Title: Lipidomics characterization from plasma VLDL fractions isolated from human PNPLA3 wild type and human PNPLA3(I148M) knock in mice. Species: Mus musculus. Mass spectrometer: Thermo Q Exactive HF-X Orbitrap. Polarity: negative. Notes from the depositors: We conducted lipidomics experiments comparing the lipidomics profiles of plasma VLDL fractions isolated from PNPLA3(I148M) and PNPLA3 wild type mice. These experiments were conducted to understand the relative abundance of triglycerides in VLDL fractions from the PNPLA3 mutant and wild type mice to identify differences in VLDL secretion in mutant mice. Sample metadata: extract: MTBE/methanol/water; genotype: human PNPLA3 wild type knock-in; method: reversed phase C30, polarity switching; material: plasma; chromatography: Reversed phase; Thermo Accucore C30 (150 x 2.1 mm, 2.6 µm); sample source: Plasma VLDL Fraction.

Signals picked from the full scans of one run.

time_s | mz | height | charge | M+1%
2 | 235.9262 | 9.9e6 | - | -
2 | 212.9107 | 4.6e6 | - | -
2 | 231.9317 | 4.5e6 | - | -
2 | 352.8543 | 3.7e6 | - | -
2 | 233.9307 | 7.2e5 | - | -
2 | 207.9310 | 7.0e5 | - | -
2 | 257.9088 | 6.5e5 | - | -
2 | 213.9185 | 5.5e5 | - | -
2 | 225.8972 | 4.0e5 | - | -
2 | 299.9194 | 3.2e5 | - | -
2 | 209.9266 | 2.3e5 | - | -
3 | 215.8684 | 2.7e5 | - | -
3 | 217.8654 | 2.2e5 | - | -
12 | 249.0423 | 4.1e5 | - | -
19 | 248.9538 | 2.4e5 | - | -
47 | 312.9112 | 5.6e5 | - | -
47 | 249.0449 | 4.8e5 | - | -
48 | 356.9012 | 1.5e6 | 1 | 5
48 | 560.8765 | 4.1e5 | - | -
50 | 346.8723 | 3.1e6 | 1 | 3
54 | 248.8968 | 3.1e5 | - | -
55 | 348.8700 | 2.2e6 | - | -
55 | 350.8675 | 4.3e5 | - | -
55 | 314.9094 | 2.8e5 | - | -
57 | 249.0414 | 2.2e5 | - | -
58 | 273.8276 | 2.0e6 | - | -
58 | 275.8244 | 1.8e6 | - | -
58 | 277.8216 | 6.1e5 | - | -
58 | 248.9043 | 4.5e5 | - | -
58 | 248.9539 | 2.5e5 | - | -
59 | 205.8396 | 2.1e7 | - | -
59 | 207.8365 | 2.1e7 | 1 | 2
59 | 201.8018 | 1.7e7 | 1 | 3
59 | 219.8916 | 2.9e6 | - | -
59 | 221.8887 | 2.8e6 | - | -
59 | 200.8052 | 1.5e6 | - | -
59 | 203.8441 | 1.3e6 | - | -
59 | 223.8858 | 9.6e5 | - | -
59 | 211.8306 | 7.6e5 | - | -
59 | 206.8399 | 3.9e5 | - | -
60 | 257.8193 | 1.6e7 | - | -
60 | 255.8224 | 1.6e7 | - | -
60 | 259.8161 | 6.3e6 | - | -
60 | 299.8664 | 3.1e6 | - | -
60 | 297.8695 | 2.8e6 | - | -
60 | 215.8683 | 2.3e6 | - | -
60 | 339.9165 | 1.6e6 | - | -
60 | 341.9135 | 1.6e6 | - | -
60 | 217.8654 | 1.4e6 | - | -
60 | 223.8487 | 1.2e6 | - | -
60 | 219.8452 | 1.2e6 | - | -
60 | 221.8516 | 1.2e6 | - | -
60 | 261.8128 | 1.1e6 | - | -
60 | 253.8270 | 1.0e6 | - | -
60 | 258.8190 | 1.0e6 | - | -
60 | 301.8635 | 9.3e5 | - | -
60 | 256.8223 | 8.9e5 | - | -
60 | 265.8509 | 8.4e5 | - | -
60 | 241.9944 | 6.9e5 | 1 | 8
60 | 343.9105 | 5.8e5 | - | -
60 | 267.8478 | 5.7e5 | - | -
60 | 221.8424 | 5.3e5 | - | -
60 | 225.8456 | 3.3e5 | - | -
60 | 229.9204 | 3.2e5 | - | -
60 | 260.8158 | 3.1e5 | - | -
60 | 231.9175 | 2.7e5 | - | -
60 | 226.9945 | 2.3e5 | - | -
64 | 298.9434 | 2.6e5 | - | -
66 | 248.9015 | 4.9e5 | - | -
66 | 227.0714 | 3.3e5 | 1 | 16
66 | 239.0925 | 2.3e5 | - | -
71 | 249.0490 | 4.2e5 | - | -
71 | 305.1187 | 3.0e5 | 1 | 24
72 | 257.8195 | 2.9e5 | - | -
72 | 211.0973 | 2.6e5 | - | -
73 | 242.1765 | 2.8e5 | - | -
76 | 209.0946 | 7.1e5 | 1 | 11
77 | 225.0718 | 8.0e5 | 1 | 9
78 | 536.9751 | 4.2e5 | 1 | 13
79 | 248.8975 | 3.5e5 | - | -
81 | 249.0454 | 4.7e5 | - | -
83 | 237.1262 | 8.5e5 | 1 | 10
83 | 309.1712 | 2.6e5 | - | -
84 | 448.0423 | 4.4e5 | 1 | 15
84 | 293.1763 | 8.6e5 | 1 | 17
84 | 248.9052 | 3.2e5 | - | -
92 | 249.0466 | 4.3e5 | - | -
94 | 265.1578 | 4.8e5 | 1 | 14
103 | 297.1533 | 5.9e5 | 1 | 19
109 | 248.9006 | 4.9e5 | - | -
114 | 249.0468 | 4.8e5 | - | -
115 | 248.9047 | 3.4e5 | - | -
120 | 248.9009 | 5.0e5 | - | -
121 | 311.1691 | 1.1e6 | - | -
125 | 249.0422 | 4.1e5 | - | -
127 | 248.9038 | 3.6e5 | - | -
131 | 248.8961 | 2.5e5 | - | -
138 | 248.9041 | 3.9e5 | - | -
141 | 248.8964 | 2.3e5 | - | -
143 | 325.1846 | 7.4e5 | 1 | 28
